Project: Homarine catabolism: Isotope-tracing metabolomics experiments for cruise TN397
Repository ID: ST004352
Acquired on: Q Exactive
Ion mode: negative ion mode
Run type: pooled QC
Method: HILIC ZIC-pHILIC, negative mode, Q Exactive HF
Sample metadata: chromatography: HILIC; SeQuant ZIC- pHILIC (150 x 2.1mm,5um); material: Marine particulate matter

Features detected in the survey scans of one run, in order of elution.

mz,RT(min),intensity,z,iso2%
76.0028,6.47,9.8e4,-,-
94.0399,6.47,9.3e4,-,-
147.0303,6.47,7.7e4,-,-
93.0189,6.47,6.9e4,-,-
201.0776,6.47,6.5e4,-,-
199.0733,6.47,6.3e4,-,-
97.0032,6.47,5.3e4,-,-
143.0353,6.47,5.1e4,-,-
218.1045,6.47,4.6e4,-,-
178.0615,6.47,4.5e4,-,-
134.0543,6.47,4.5e4,-,-
228.0696,6.47,4.0e4,-,-
203.0932,6.49,5.2e4,-,-
176.0571,6.49,5.2e4,-,-
117.0910,6.50,4.4e4,-,-
111.0188,6.52,3.8e5,-,-
213.0889,6.52,8.1e4,-,-
121.0590,6.52,5.2e4,-,-
155.0353,6.52,5.1e4,-,-
131.0434,6.52,4.6e4,-,-
196.0623,6.52,4.6e4,-,-
115.0057,6.53,4.0e4,-,-
306.0580,6.55,9.9e4,-,-
243.0621,6.56,2.8e5,-,-
138.0663,6.56,2.6e5,-,-
112.0393,6.58,5.4e4,-,-
293.1762,6.58,4.3e4,-,-
99.0439,6.58,4.0e4,-,-
369.0610,6.60,2.9e5,-,-
210.0591,6.60,2.0e5,-,-
93.0275,6.60,5.3e4,-,-
130.0862,6.63,2.5e5,-,-
125.9897,6.63,1.6e5,-,-
83.0432,6.63,5.1e4,-,-
93.0002,6.63,4.1e4,-,-
79.9561,6.64,3.2e5,-,-
106.9797,6.64,2.6e5,-,-
112.9981,6.64,1.5e5,-,-
61.0272,6.64,9.5e4,-,-
250.9897,6.64,7.7e4,-,-
77.9684,6.64,7.4e4,-,-
272.9720,6.64,7.2e4,-,-
122.9746,6.64,7.1e4,-,-
128.0091,6.64,5.1e4,-,-
61.0430,6.64,5.0e4,-,-
159.0290,6.66,1.9e5,-,-
336.0794,6.66,9.7e4,-,-
93.0194,6.66,7.6e4,-,-
68.0242,6.66,7.0e4,-,-
109.9408,6.66,5.4e4,-,-
239.1128,6.66,4.3e4,-,-
121.0589,6.69,6.6e4,-,-
84.0442,6.69,5.6e4,-,-
227.2015,6.69,4.5e4,-,-
115.0291,6.69,4.5e4,-,-
171.1383,6.70,7.7e4,-,-
211.9117,6.70,7.5e4,-,-
248.7658,6.70,6.1e4,-,-
94.9305,6.70,4.4e4,-,-
112.0141,6.72,6.0e4,-,-
93.0446,6.72,5.2e4,-,-
212.2354,6.72,4.8e4,-,-
137.0539,6.72,4.6e4,-,-
158.0715,6.72,4.4e4,-,-
122.0348,6.73,2.8e5,-,-
100.0029,6.73,5.2e4,-,-
87.0439,6.75,4.8e5,-,-
61.0074,6.75,5.5e4,-,-
96.9763,6.76,3.6e5,-,-
117.0187,6.76,5.3e4,-,-
221.1541,6.76,5.2e4,-,-
82.9598,6.78,7.3e4,-,-
103.0389,6.81,6.9e4,-,-
115.0025,6.81,4.9e4,-,-
146.0463,6.81,4.4e4,-,-
293.1763,6.83,6.4e4,-,-
150.0162,6.83,5.9e4,-,-
302.0006,6.83,5.6e4,-,-
61.0010,6.84,4.4e5,-,-
336.3276,6.84,6.0e4,-,-
109.9409,6.84,5.7e4,-,-
226.9312,6.84,4.9e4,-,-
214.0805,6.87,1.0e5,-,-
61.0045,6.89,8.1e4,-,-
150.0299,6.89,4.4e4,-,-
76.9868,6.90,3.1e5,-,-
115.0057,6.90,5.7e4,-,-
109.0049,6.92,7.9e4,-,-
115.0502,6.92,7.7e4,-,-
191.0932,6.92,5.3e4,-,-
61.0271,6.93,1.1e5,-,-
115.0290,6.93,9.7e4,-,-
155.0011,6.93,6.1e4,-,-
204.0885,6.93,6.0e4,-,-
199.0732,6.93,5.8e4,-,-
109.0508,6.93,5.8e4,-,-
147.0301,6.93,4.9e4,-,-
139.0156,6.95,3.4e5,-,-
134.0587,6.95,4.9e4,-,-
135.0302,6.98,3.9e5,-,-
222.9697,6.98,4.1e4,-,-
142.0400,6.99,7.1e4,-,-
158.0714,6.99,6.3e4,-,-
214.0781,6.99,5.1e4,-,-
149.0823,6.99,4.6e4,-,-
174.0665,7.01,5.5e4,-,-
137.0458,7.02,5.5e4,-,-
93.0446,7.02,5.4e4,-,-
93.0002,7.02,4.7e4,-,-
139.0503,7.04,5.4e4,-,-
112.0393,7.04,4.5e4,-,-
100.0029,7.05,5.8e4,-,-
151.0615,7.05,5.6e4,-,-
148.0428,7.07,1.1e5,-,-
157.0113,7.07,5.1e4,-,-
300.9792,7.08,5.5e4,-,-
215.0093,7.08,5.0e4,-,-
61.0044,7.10,6.9e4,-,-
122.9746,7.10,5.9e4,-,-
238.1274,7.10,4.3e4,-,-
140.9851,7.10,4.1e4,-,-
298.9567,7.12,1.3e5,-,-
135.9699,7.12,8.6e4,-,-
226.9297,7.12,4.3e4,-,-
138.0299,7.15,8.5e4,-,-
123.0189,7.15,7.2e4,-,-
116.0342,7.15,5.1e4,-,-
201.0775,7.15,4.5e4,-,-
61.0274,7.16,8.0e4,-,-
140.0455,7.16,6.5e4,-,-
179.0566,7.16,6.4e4,-,-
167.0533,7.16,4.8e4,-,-
183.0669,7.18,5.6e4,-,-
68.0242,7.18,4.7e4,-,-
171.1383,7.19,5.2e4,-,-
170.9961,7.21,1.0e5,-,-
336.3275,7.21,4.2e4,-,-
112.0141,7.21,4.2e4,-,-
162.0413,7.24,2.5e5,-,-
61.0266,7.24,7.9e4,-,-
221.1543,7.24,5.2e4,-,-
337.9061,7.25,4.7e4,-,-
293.1763,7.25,4.2e4,-,-
146.0450,7.28,8.4e4,-,-
238.1276,7.28,5.1e4,-,-
154.9465,7.30,7.7e4,-,-
122.0712,7.30,5.5e4,-,-
239.1062,7.30,4.8e4,-,-
155.0011,7.30,4.0e4,-,-
110.0348,7.31,3.4e5,-,-
172.9572,7.31,2.2e5,-,-
187.0618,7.31,9.8e4,-,-
165.0774,7.31,8.5e4,-,-
200.0936,7.31,8.4e4,-,-
184.0620,7.31,7.5e4,-,-
117.0190,7.31,7.3e4,-,-
112.0392,7.31,5.8e4,-,-
151.0615,7.31,5.7e4,-,-
226.0832,7.31,5.6e4,-,-
156.0558,7.31,5.2e4,-,-
84.0443,7.31,5.0e4,-,-
117.0446,7.31,4.7e4,-,-
471.9430,7.33,7.4e4,-,-
109.9409,7.33,4.2e4,-,-
222.9698,7.34,4.0e4,-,-
214.0812,7.36,8.6e4,-,-
165.0185,7.36,8.6e4,-,-
302.0004,7.36,6.0e4,-,-
100.0028,7.37,5.8e4,-,-
61.0011,7.39,4.1e5,-,-
152.0457,7.39,6.8e4,-,-
77.9684,7.39,6.7e4,-,-
61.0269,7.40,1.1e5,-,-
228.0695,7.42,4.6e4,-,-
160.0619,7.43,6.4e4,-,-
164.0820,7.43,5.8e4,-,-
115.0057,7.45,4.3e4,-,-
94.9302,7.47,4.5e4,-,-
211.9119,7.47,4.3e4,-,-
137.0459,7.48,5.6e4,-,-
174.0778,7.50,7.9e4,-,-
142.0400,7.50,7.6e4,-,-
174.0666,7.50,6.4e4,-,-
216.0889,7.50,5.6e4,-,-
115.0290,7.50,4.1e4,-,-
235.9113,7.51,4.1e5,-,-
93.0334,7.51,2.9e5,-,-
233.9134,7.53,2.4e5,-,-
103.0389,7.53,4.8e4,-,-
61.0360,7.54,1.1e5,-,-
157.0113,7.54,5.3e4,-,-
237.9092,7.57,1.9e5,-,-
61.9981,7.59,1.6e5,-,-
203.0821,7.59,1.2e5,-,-
61.0269,7.59,1.1e5,-,-
174.9060,7.59,7.4e4,-,-
117.0910,7.60,7.1e4,-,-
155.0818,7.62,1.0e5,-,-
80.9536,7.62,6.1e4,-,-
208.1100,7.63,1.3e5,-,-
